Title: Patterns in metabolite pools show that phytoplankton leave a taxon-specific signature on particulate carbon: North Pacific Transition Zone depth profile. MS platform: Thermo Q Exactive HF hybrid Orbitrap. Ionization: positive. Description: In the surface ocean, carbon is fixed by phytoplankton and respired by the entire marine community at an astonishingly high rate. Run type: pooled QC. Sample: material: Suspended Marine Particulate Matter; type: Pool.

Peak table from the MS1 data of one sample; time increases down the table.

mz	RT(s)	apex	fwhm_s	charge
161.092	666	3.0e4	22	-
281.999	666	3.0e4	11	-
446.168	666	2.8e4	8	-
246.022	667	1.6e5	17	-
295.001	667	7.3e4	14	-
262.954	667	5.8e4	18	-
330.010	667	5.4e4	11	-
416.083	667	4.5e4	18	-
146.081	667	3.5e4	75	-
500.072	667	3.4e4	8	-
114.055	667	2.8e4	84	-
251.985	667	2.6e4	42	-
150.092	667	2.6e4	7	-
213.094	668	1.3e5	13	-
143.049	668	1.2e5	16	-
484.107	668	1.1e5	15	-
359.092	668	1.0e5	19	-
251.037	668	9.2e4	13	-
506.089	668	8.3e4	15	-
195.049	668	7.4e4	12	-
164.128	668	6.6e4	30	-
427.089	668	5.6e4	10	-
420.015	668	5.5e4	10	-
522.054	668	4.2e4	11	-
310.966	668	4.2e4	12	-
181.108	668	4.0e4	145	-
246.134	668	3.9e4	83	-
161.129	668	3.7e4	11	-
439.211	668	3.2e4	43	-
421.072	668	2.9e4	9	-
145.097	668	2.8e4	22	-
138.091	668	2.5e4	11	-
140.082	669	1.1e5	183	-
227.945	669	6.8e4	21	-
187.075	669	6.6e4	16	-
405.107	669	3.7e4	7	-
171.982	670	4.1e4	15	-
170.093	670	3.1e4	45	-
121.076	670	2.8e4	42	-
184.073	671	8.4e4	10	-
